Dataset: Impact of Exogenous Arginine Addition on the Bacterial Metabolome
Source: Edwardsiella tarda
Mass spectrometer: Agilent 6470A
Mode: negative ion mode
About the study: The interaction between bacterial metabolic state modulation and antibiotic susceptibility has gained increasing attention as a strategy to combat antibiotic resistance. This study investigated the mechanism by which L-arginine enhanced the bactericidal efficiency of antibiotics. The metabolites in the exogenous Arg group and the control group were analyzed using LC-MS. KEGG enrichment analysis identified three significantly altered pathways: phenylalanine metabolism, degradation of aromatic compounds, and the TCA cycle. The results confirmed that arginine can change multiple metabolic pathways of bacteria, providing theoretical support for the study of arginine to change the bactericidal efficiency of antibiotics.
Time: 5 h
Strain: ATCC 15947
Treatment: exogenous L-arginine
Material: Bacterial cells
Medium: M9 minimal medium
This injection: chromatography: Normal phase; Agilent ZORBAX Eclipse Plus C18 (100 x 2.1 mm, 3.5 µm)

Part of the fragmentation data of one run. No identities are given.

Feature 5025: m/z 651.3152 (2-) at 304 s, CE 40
117.0360 : 11
117.2332 : 11
120.6008 : 13
128.0344 : 32
169.0964 : 10
218.0379 : 26
218.0634 : 100
243.9921 : 12
303.4393 : 14
357.9489 : 15
523.9015 : 11
724.8365 : 13

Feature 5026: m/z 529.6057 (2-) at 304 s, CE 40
78.9578 : 77
96.9684 : 20
100.0028 : 100
100.0396 : 4
111.0187 : 45
134.0460 : 23
144.0291 : 77
148.0617 : 48
158.9247 : 5
174.9796 : 5
192.9901 : 5
211.0004 : 27
293.1015 : 5
303.4477 : 8
324.0518 : 5
328.0461 : 7
342.0600 : 5
346.0569 : 11
609.1580 : 7
698.0983 : 5
915.1823 : 43
916.1875 : 7

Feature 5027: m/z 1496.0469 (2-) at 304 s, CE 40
214.0714 : 19
215.0747 : 1
216.0506 : 8
234.0609 : 1
258.0611 : 2
300.0719 : 4
318.0826 : 2
374.1163 : 1
1171.4226 : 1
1192.4376 : 3
1192.9315 : 2
1213.4420 : 3
1213.9319 : 1
1214.4344 : 1
1396.5231 : 2
1397.0239 : 3
1402.4977 : 1
1403.0068 : 1
1487.0426 : 8
1487.5424 : 10
1488.0411 : 6
1496.0491 : 100

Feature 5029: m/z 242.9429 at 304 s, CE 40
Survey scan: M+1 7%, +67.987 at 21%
118.9650 : 17
128.9959 : 8
146.9599 : 65
152.1170 : 4
174.9551 : 100

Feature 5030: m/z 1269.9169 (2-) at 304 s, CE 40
186.0764 : 34
214.0716 : 16
217.9900 : 34
221.0065 : 13
280.0432 : 100
543.0853 : 30
561.0961 : 12
688.2164 : 11
887.2637 : 30
1072.3339 : 82
1072.8353 : 73
1073.3345 : 23
1213.4486 : 35
1213.9331 : 39
1214.4424 : 12
1235.4197 : 38
1235.9154 : 30
1236.4165 : 13
1251.3826 : 20
1251.8971 : 14
2306.7456 : 15
2307.7522 : 15

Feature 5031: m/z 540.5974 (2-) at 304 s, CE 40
75.2079 : 13
78.9579 : 56
100.0029 : 88
100.0093 : 14
111.0187 : 15
128.0342 : 17
129.5817 : 16
134.0450 : 15
140.1890 : 17
144.0292 : 76
148.0617 : 100
211.0016 : 17
303.4573 : 34
314.0328 : 16
318.6581 : 15
320.5867 : 14
392.0265 : 17
459.6844 : 27
696.0875 : 30
931.1500 : 16
937.1730 : 38

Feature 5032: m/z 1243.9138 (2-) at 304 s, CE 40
214.0716 : 17
216.0500 : 7
280.0442 : 19
296.0065 : 14
300.0725 : 6
577.0599 : 13
887.2700 : 7
903.2335 : 10
1069.3278 : 56
1069.8240 : 42
1070.3312 : 16
1205.9435 : 6
1213.4369 : 7
1213.9294 : 5
1214.4382 : 8
1224.4331 : 24
1224.9420 : 29
1225.4294 : 78
1225.9188 : 35
1226.4437 : 12
1243.9141 : 100
1532.4336 : 6

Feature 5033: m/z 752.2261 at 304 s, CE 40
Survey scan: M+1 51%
53.9498 : 28
128.0341 : 78
168.0267 : 100
224.8212 : 45
253.0121 : 31
297.0717 : 50
496.2399 : 35
547.6191 : 29
752.2296 : 53

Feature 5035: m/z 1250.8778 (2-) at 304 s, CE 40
214.0713 : 4
280.0423 : 5
291.4207 : 3
299.9805 : 3
300.0735 : 3
303.4563 : 7
311.9811 : 4
695.4140 : 3
695.5319 : 4
705.0713 : 3
720.1545 : 7
1077.3118 : 8
1077.8108 : 4
1107.3104 : 3
1157.3430 : 6
1157.8442 : 6
1214.4149 : 3
1227.4265 : 3
1232.4047 : 11
1232.9155 : 8
1250.8881 : 100
2298.7043 : 4

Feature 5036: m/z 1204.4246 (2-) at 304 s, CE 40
177.0164 : 4
186.4535 : 3
214.0711 : 17
216.0494 : 5
280.0434 : 6
303.4561 : 6
421.2183 : 3
570.0995 : 3
610.6262 : 3
627.2838 : 3
701.2308 : 3
1110.8944 : 4
1194.9366 : 5
1195.4424 : 5
1204.4178 : 100

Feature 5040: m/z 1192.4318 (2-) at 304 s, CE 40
186.0759 : 2
198.0412 : 3
214.0714 : 19
215.0737 : 1
216.0512 : 5
234.0605 : 1
258.0611 : 1
298.0974 : 1
298.2233 : 1
300.0724 : 4
303.4389 : 1
318.0837 : 1
695.9501 : 1
999.3728 : 1
1092.9047 : 2
1098.9028 : 2
1099.3942 : 1
1155.4392 : 1
1171.4351 : 1
1183.4363 : 2
1183.9365 : 2
1192.4379 : 100

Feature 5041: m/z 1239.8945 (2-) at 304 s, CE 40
171.9692 : 4
184.9530 : 3
213.9800 : 5
214.0714 : 9
225.9805 : 5
255.9919 : 3
267.9908 : 3
282.0055 : 2
299.9803 : 4
461.0861 : 3
503.0973 : 3
531.0925 : 2
658.1549 : 2
660.1339 : 4
720.1555 : 7
875.2208 : 3
1146.3568 : 4
1146.8451 : 4
1230.8942 : 4
1231.3939 : 4
1231.8953 : 3
1239.8967 : 100

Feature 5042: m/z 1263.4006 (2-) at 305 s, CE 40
198.0393 : 3
208.9780 : 3
211.9643 : 2
214.0713 : 13
216.0508 : 4
234.0615 : 2
280.0438 : 3
303.4557 : 3
653.1492 : 3
715.1541 : 2
1072.3336 : 3
1213.9534 : 3
1214.4382 : 10
1214.9449 : 6
1235.4323 : 3
1240.3988 : 8
1240.9003 : 4
1241.4072 : 4
1245.8950 : 2
1246.4039 : 2
1254.8641 : 2
1263.4017 : 100

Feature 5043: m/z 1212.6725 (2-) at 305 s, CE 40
186.0761 : 8
198.0399 : 16
214.0715 : 100
216.0505 : 27
258.0615 : 9
300.0718 : 19
303.3467 : 10
318.0822 : 6
1020.3710 : 5
1113.9158 : 15
1119.8979 : 8
1176.4399 : 7
1204.4364 : 16
1204.9232 : 6
1214.4580 : 7

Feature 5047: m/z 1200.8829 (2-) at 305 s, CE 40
275.1392 : 64
710.4559 : 63
801.8763 : 72
957.0021 : 67
2301.1931 : 100

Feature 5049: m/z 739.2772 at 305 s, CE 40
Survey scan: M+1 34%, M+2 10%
120.8555 : 3
124.0386 : 4
128.0340 : 7
167.0430 : 5
181.0586 : 7
195.9661 : 3
219.2533 : 9
219.2796 : 17
238.1172 : 16
247.0690 : 4
260.1020 : 4
278.1112 : 8
282.1064 : 9
303.2639 : 3
349.1474 : 6
367.1579 : 5
393.1401 : 4
394.4626 : 4
411.1496 : 14
739.2787 : 100

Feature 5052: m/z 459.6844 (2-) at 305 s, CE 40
75.8307 : 5
77.5075 : 5
78.9576 : 17
100.0390 : 11
200.3527 : 5
261.8940 : 5
284.0305 : 6
303.4562 : 16
459.6830 : 100
518.3223 : 6
680.4721 : 6
697.0854 : 12
816.6590 : 6

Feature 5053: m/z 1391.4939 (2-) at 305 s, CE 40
198.0402 : 3
214.0710 : 17
216.0517 : 4
258.0614 : 1
300.0739 : 4
303.4655 : 2
303.5111 : 1
318.0806 : 1
354.1054 : 2
696.0477 : 2
1213.4420 : 100
1213.9441 : 85
1214.4288 : 34
1214.9170 : 4

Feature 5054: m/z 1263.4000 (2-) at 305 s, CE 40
208.9781 : 2
214.0713 : 13
216.0507 : 4
221.6730 : 7
249.9803 : 3
280.0430 : 3
300.0737 : 3
444.6517 : 2
644.6429 : 2
1069.8394 : 3
1088.8032 : 3
1213.4380 : 3
1213.9459 : 21
1214.4351 : 10
1214.9364 : 7
1239.8936 : 4
1240.4060 : 7
1240.8667 : 3
1245.4016 : 3
1263.4047 : 100
1528.4351 : 2
2301.5144 : 4

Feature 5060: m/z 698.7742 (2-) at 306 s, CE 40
100.0390 : 7
101.0224 : 2
112.0389 : 2
124.0389 : 2
127.0500 : 1
128.0339 : 5
138.0542 : 1
142.0497 : 2
154.0497 : 2
184.0602 : 3
202.0709 : 2
238.1180 : 2
274.0909 : 1
282.1091 : 1
303.4618 : 1
371.1564 : 2
477.1729 : 2
660.2682 : 1
689.7715 : 3
690.2618 : 1
695.5599 : 1
698.7740 : 100

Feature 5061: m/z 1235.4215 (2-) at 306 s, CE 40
177.0157 : 2
186.0765 : 1
214.0715 : 5
216.0504 : 1
218.8085 : 2
221.0059 : 2
280.0435 : 13
449.1806 : 1
543.0842 : 3
561.0941 : 1
670.2072 : 2
688.2215 : 4
887.2689 : 2
1061.3464 : 2
1061.8433 : 1
1091.3557 : 3
1091.8529 : 2
1141.8796 : 3
1142.3717 : 3
1225.4182 : 1
1226.4170 : 1
1235.4229 : 100

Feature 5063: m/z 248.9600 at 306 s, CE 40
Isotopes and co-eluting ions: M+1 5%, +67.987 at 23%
101.0202 : 9
112.9843 : 100
125.0032 : 5
143.9682 : 4
145.0096 : 8
147.0061 : 6
148.8240 : 5
165.0170 : 6
178.0226 : 5
180.9717 : 7
180.9912 : 6
185.0223 : 10
228.9921 : 8

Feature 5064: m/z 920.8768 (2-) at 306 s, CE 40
127.0499 : 19
128.0341 : 86
129.0656 : 19
142.0499 : 17
143.0812 : 16
171.0764 : 21
184.0605 : 16
189.0872 : 17
202.0713 : 41
216.1347 : 24
238.1192 : 45
260.1248 : 34
282.1092 : 54
300.1198 : 19
371.1567 : 74
389.1669 : 28
405.1508 : 20
548.2094 : 54
660.2734 : 100
661.2758 : 18
831.3318 : 16
902.3656 : 37

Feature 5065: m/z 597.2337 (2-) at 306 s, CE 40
88.0388 : 6
89.0231 : 16
100.0388 : 5
112.1719 : 3
127.0498 : 4
128.0335 : 8
138.0549 : 3
144.5572 : 3
154.0960 : 3
215.6382 : 3
218.7343 : 27
234.5268 : 3
339.0837 : 4
459.1642 : 4
477.1692 : 4
588.2341 : 4
597.2348 : 100

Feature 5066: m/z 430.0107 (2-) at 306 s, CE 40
78.9578 : 100
79.7190 : 4
104.8224 : 4
108.4026 : 4
122.9849 : 4
129.8699 : 3
134.0471 : 4
176.0576 : 4
204.0523 : 16
218.7153 : 6
218.7570 : 5
224.8278 : 7
236.0784 : 8
267.2243 : 5
305.2023 : 4
742.7607 : 4

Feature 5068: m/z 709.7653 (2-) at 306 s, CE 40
98.4041 : 3
100.0388 : 7
128.0342 : 3
164.2782 : 3
178.0719 : 9
238.1168 : 3
282.1044 : 2
282.9489 : 2
303.4341 : 4
303.4678 : 5
304.0478 : 2
337.0221 : 2
351.8155 : 3
354.1063 : 13
367.1609 : 3
411.1491 : 3
415.1531 : 3
695.6359 : 3
709.7633 : 100
782.9983 : 3

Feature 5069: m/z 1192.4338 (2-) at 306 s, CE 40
186.0758 : 2
198.0392 : 2
214.0714 : 16
216.0499 : 5
230.7585 : 2
258.0625 : 2
294.0956 : 2
298.2574 : 2
300.0730 : 3
303.4612 : 2
395.2609 : 2
647.2405 : 2
695.8433 : 2
870.2005 : 2
1098.9146 : 2
1183.4434 : 2
1192.4338 : 100
1550.2706 : 2
1971.7085 : 2
2196.5068 : 2
2298.4731 : 2
2374.7664 : 2

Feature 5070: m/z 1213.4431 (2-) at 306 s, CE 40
186.0763 : 1
198.0400 : 3
214.0715 : 19
215.0745 : 1
216.0506 : 5
234.0615 : 1
256.0821 : 1
258.0615 : 2
300.0721 : 4
303.3458 : 1
303.4711 : 1
318.0821 : 1
1020.3719 : 1
1113.9191 : 2
1114.4139 : 2
1119.8951 : 1
1120.3879 : 1
1176.4457 : 1
1176.9335 : 1
1204.4402 : 2
1204.9326 : 2
1213.4260 : 100

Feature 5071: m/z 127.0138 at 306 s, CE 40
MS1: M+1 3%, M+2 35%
85.0282 : 6
86.0229 : 9
127.0135 : 100

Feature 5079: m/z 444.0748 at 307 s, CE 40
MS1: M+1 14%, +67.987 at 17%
78.9581 : 10
111.0018 : 8
152.8279 : 7
198.0387 : 16
203.0457 : 9
204.0515 : 9
218.8198 : 26
218.8467 : 32
226.0340 : 100
244.0455 : 56
376.0872 : 98
398.0694 : 9
444.0791 : 10

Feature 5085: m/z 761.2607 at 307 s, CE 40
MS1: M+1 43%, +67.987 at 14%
128.0343 : 38
221.7490 : 39
223.0380 : 35
282.9653 : 35
283.8150 : 32
364.1203 : 34
474.5139 : 34
520.2543 : 37
568.8526 : 34
761.2614 : 100

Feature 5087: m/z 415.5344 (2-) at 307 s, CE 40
59.1051 : 6
72.2289 : 5
77.5758 : 5
78.9579 : 100
114.7419 : 6
180.1165 : 6
220.5401 : 30
320.6964 : 6
394.5309 : 6
428.2167 : 7
440.5817 : 6
710.1087 : 7

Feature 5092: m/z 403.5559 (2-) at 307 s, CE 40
78.9579 : 100
96.9684 : 7
134.0461 : 32
158.9243 : 10
174.9794 : 3
208.0368 : 2
211.0009 : 4
220.8936 : 2
267.2322 : 2
272.9576 : 3
315.0226 : 2
336.0289 : 5
339.0785 : 4
346.0554 : 2
357.0891 : 3
381.0883 : 2
382.5504 : 7
383.0518 : 2
403.5551 : 13
408.0138 : 2
728.1536 : 8
729.1566 : 2

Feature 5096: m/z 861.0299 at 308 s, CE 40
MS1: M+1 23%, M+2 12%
61.9833 : 11
78.9578 : 36
214.8589 : 18
230.8546 : 27
292.8116 : 49
309.8145 : 29
310.8221 : 68
324.8012 : 100
558.9033 : 19
597.8423 : 15
621.3391 : 17
843.0214 : 24
861.0320 : 38

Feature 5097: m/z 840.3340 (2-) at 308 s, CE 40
124.0388 : 3
128.0341 : 20
145.0958 : 2
189.0862 : 3
202.0701 : 7
215.2382 : 2
297.4055 : 2
299.0770 : 4
303.4563 : 2
395.0977 : 4
405.1508 : 3
472.2007 : 2
477.1700 : 2
490.2122 : 2
493.0739 : 2
831.3313 : 4
840.3274 : 100
1021.4368 : 3
1677.9861 : 2

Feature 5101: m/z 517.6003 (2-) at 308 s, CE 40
78.9579 : 100
79.0035 : 26
110.0347 : 46
111.0188 : 76
124.1543 : 30
128.0341 : 46
128.8891 : 26
134.0457 : 35
156.4801 : 33
438.0737 : 47
451.0686 : 50
695.1315 : 44
811.1187 : 37

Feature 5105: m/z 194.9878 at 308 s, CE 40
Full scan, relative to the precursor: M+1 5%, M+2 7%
52.9364 : 1
65.0384 : 3
92.9275 : 4
93.0333 : 5
121.0284 : 2
123.0443 : 3
126.9996 : 1
127.0132 : 1
130.9664 : 2
130.9914 : 100
131.9948 : 1
138.9846 : 1
142.1221 : 1
143.9881 : 1
154.9934 : 2
175.0008 : 2
176.8942 : 3
194.9890 : 12

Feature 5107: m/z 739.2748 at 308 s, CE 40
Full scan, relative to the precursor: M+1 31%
78.8749 : 9
78.9575 : 9
101.8851 : 8
106.9532 : 9
128.0342 : 46
220.0228 : 59
238.1167 : 11
278.1111 : 8
410.6732 : 10
411.1487 : 11
739.2805 : 100

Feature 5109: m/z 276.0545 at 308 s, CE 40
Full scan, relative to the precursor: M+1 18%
138.0547 : 50
166.0500 : 66
181.8965 : 30
184.8762 : 24
221.1773 : 100
229.8738 : 22
276.0557 : 37

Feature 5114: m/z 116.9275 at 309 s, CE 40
73.0284 : 2
99.9246 : 18
100.9248 : 2
116.9277 : 100

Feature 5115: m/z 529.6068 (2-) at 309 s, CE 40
78.9578 : 100
96.9685 : 21
100.0027 : 74
111.0187 : 54
134.0459 : 57
144.0292 : 60
148.0619 : 41
158.9245 : 6
160.0253 : 8
174.9799 : 7
192.9897 : 6
211.0003 : 25
220.9309 : 8
220.9557 : 8
293.1006 : 7
346.0541 : 17
419.0470 : 6
450.0780 : 7
463.0704 : 13
609.1632 : 8
880.7150 : 5
915.1850 : 28

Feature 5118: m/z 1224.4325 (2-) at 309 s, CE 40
177.0165 : 1
186.0766 : 1
198.0399 : 1
214.0714 : 8
216.0506 : 2
220.1062 : 1
221.0058 : 2
280.0432 : 6
298.0529 : 1
300.0715 : 1
306.0937 : 1
306.2198 : 1
449.1779 : 1
545.1597 : 1
670.2106 : 1
688.2189 : 4
887.2632 : 2
1130.8945 : 3
1131.3813 : 2
1215.4321 : 2
1215.9274 : 1
1224.4319 : 100

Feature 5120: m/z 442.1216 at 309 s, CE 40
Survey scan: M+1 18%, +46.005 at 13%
78.9575 : 22
117.0676 : 12
135.0669 : 12
150.0416 : 12
178.0723 : 100
204.0511 : 20
248.1292 : 13
336.0949 : 23
354.1039 : 59
442.1228 : 52

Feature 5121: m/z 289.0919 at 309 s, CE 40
66.0338 : 25
93.1200 : 11
146.9604 : 15
160.0869 : 72
174.9553 : 23
179.0336 : 16
200.0802 : 33
202.0966 : 15
224.8085 : 22
224.8306 : 22
228.0750 : 100
245.1028 : 21
289.0924 : 95

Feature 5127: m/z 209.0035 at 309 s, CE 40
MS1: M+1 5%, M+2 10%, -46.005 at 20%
60.0225 : 5
62.9876 : 6
68.9945 : 10
87.9241 : 8
92.9945 : 44
104.9946 : 58
121.0285 : 29
123.0062 : 7
125.0007 : 61
125.9405 : 7
139.0031 : 10
142.9921 : 9
145.0074 : 100
165.0184 : 14
168.9909 : 8
180.9899 : 8
188.9973 : 27
209.0053 : 59

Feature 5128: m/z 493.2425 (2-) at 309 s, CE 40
78.9578 : 38
94.4012 : 12
96.7409 : 12
97.3816 : 11
111.0185 : 29
116.0704 : 18
117.3780 : 10
136.0503 : 13
165.0756 : 14
179.0817 : 26
202.1011 : 11
218.8072 : 100
316.1415 : 57
402.8544 : 12
493.2481 : 78
652.3412 : 20

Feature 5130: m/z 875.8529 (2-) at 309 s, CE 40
124.0383 : 3
126.0547 : 1
127.0494 : 2
127.0858 : 1
128.0341 : 9
142.0491 : 2
143.0806 : 2
145.0967 : 1
154.0971 : 2
166.0478 : 1
189.0862 : 1
202.0713 : 4
218.9559 : 1
221.2188 : 4
282.1085 : 2
405.1504 : 1
548.2068 : 3
660.2759 : 3
831.3345 : 1
866.8510 : 4
875.8491 : 100
1058.6763 : 1

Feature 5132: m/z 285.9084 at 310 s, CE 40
162.0550 : 43
166.9100 : 14
181.8967 : 52
182.9875 : 24
183.9125 : 100
200.0582 : 14
201.0653 : 71
206.0455 : 21
216.0518 : 26
224.8115 : 25
224.8325 : 14
238.0359 : 32
239.9036 : 40
256.0452 : 40
257.9140 : 25
268.0475 : 18

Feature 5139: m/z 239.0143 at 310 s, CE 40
59.0129 : 12
102.9555 : 59
135.0051 : 33
139.1321 : 12
151.9519 : 14
155.0122 : 19
175.0173 : 14
181.8963 : 31
183.9124 : 38
191.9365 : 14
218.0114 : 100
218.0373 : 43
239.0156 : 53

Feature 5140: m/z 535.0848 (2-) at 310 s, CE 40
74.0230 : 6
78.9577 : 100
87.2609 : 7
90.9279 : 6
96.9682 : 8
98.3467 : 7
111.5810 : 6
120.1300 : 6
128.0336 : 15
141.6849 : 6
158.9240 : 11
221.7058 : 27
255.0537 : 8
358.8374 : 6
408.0099 : 14
535.0809 : 30
991.2012 : 7

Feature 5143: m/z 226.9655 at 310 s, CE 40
71.1016 : 8
92.9945 : 32
123.9805 : 9
130.9825 : 41
135.0057 : 10
137.0006 : 20
142.9913 : 41
158.9774 : 48
162.9981 : 100
176.1124 : 8
180.9911 : 19
224.8036 : 10
224.8241 : 18

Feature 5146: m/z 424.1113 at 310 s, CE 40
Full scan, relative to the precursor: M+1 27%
58.9764 : 23
78.9580 : 46
176.0572 : 39
202.0740 : 24
204.0516 : 79
227.2018 : 87
336.0928 : 100

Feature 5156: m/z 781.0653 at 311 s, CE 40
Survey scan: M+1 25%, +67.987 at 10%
78.9577 : 62
96.9680 : 10
158.9239 : 12
176.7975 : 7
214.8598 : 43
230.8549 : 35
245.8419 : 15
247.8577 : 17
248.8657 : 13
256.8707 : 11
282.7798 : 10
284.9022 : 15
347.9017 : 10
458.9788 : 9
478.9312 : 13
482.8741 : 8
513.3715 : 10
564.0032 : 11
662.0303 : 10
694.6152 : 13
781.0638 : 100

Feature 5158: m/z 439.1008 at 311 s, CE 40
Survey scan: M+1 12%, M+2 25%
78.9580 : 100
114.8647 : 31
201.1183 : 35
225.7803 : 32

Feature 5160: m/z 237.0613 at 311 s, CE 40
80.1105 : 16
104.9944 : 61
113.0231 : 22
125.0008 : 21
132.9893 : 100
152.9961 : 77
173.0021 : 40
179.0336 : 25
218.7996 : 76
218.8265 : 72
223.9450 : 16

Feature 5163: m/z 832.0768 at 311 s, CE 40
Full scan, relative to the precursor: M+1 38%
78.9577 : 60
175.8969 : 14
218.7527 : 100
218.9022 : 15
234.7623 : 14
280.8592 : 45
832.0756 : 77

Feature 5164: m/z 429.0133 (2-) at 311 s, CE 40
78.9578 : 100
96.9682 : 9
105.0000 : 3
134.0457 : 2
220.0367 : 3
220.0643 : 3
230.8558 : 2
266.4890 : 1
323.1027 : 2
347.9001 : 1
357.0887 : 9
409.0062 : 1
479.9403 : 2
781.0688 : 5

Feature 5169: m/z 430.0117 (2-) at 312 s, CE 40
78.9579 : 100
96.9685 : 1
134.0462 : 3
214.8598 : 2
218.3740 : 2
218.4010 : 3
230.8552 : 3
247.8585 : 1
284.9020 : 1
347.8991 : 1
430.0135 : 1
478.9377 : 1
479.9432 : 2
563.9962 : 2
739.0605 : 2
781.0653 : 6
782.0765 : 2

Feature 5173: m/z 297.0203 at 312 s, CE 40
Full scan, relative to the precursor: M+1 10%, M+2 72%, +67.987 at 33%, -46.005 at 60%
89.0232 : 100
125.0027 : 23
135.0289 : 21
157.0111 : 26
161.0449 : 32
191.0336 : 27
195.0063 : 26
212.9983 : 25
229.0326 : 38
229.1553 : 31

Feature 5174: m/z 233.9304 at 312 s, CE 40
69.0448 : 5
100.9526 : 2
101.9235 : 2
119.0350 : 11
162.0412 : 63
174.0418 : 1
188.0583 : 2
190.0435 : 2
190.0728 : 100
194.7909 : 1

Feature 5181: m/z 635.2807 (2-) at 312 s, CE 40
96.0078 : 6
98.0229 : 2
99.0182 : 2
125.0340 : 3
127.0501 : 8
128.0344 : 5
145.0607 : 11
184.0717 : 4
187.1184 : 3
201.0977 : 2
221.7470 : 3
242.0915 : 3
260.1023 : 4
381.1407 : 9
411.1514 : 9
611.2658 : 2
620.2756 : 12
620.7706 : 4
626.2734 : 11
626.7728 : 5
635.2773 : 100
841.3945 : 4

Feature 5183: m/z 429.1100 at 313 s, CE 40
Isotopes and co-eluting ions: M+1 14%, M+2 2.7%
78.9578 : 100
96.9684 : 12
105.0002 : 1
134.0466 : 2
150.9794 : 1
214.8595 : 2
230.8555 : 2
284.9009 : 1
323.1003 : 2
339.0808 : 1
347.9007 : 1
357.0889 : 8
429.1092 : 27

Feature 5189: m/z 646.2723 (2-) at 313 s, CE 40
96.0074 : 32
98.0233 : 15
127.0500 : 24
128.0336 : 27
145.0602 : 15
184.0717 : 16
218.8051 : 69
377.1465 : 13
381.1417 : 10
616.2559 : 24
616.7610 : 20
622.2594 : 23
622.7654 : 17
628.2593 : 12
630.8113 : 12
631.2668 : 76
631.7698 : 25
637.2585 : 35
637.7728 : 23
646.2751 : 100
816.6550 : 9
1285.4570 : 10
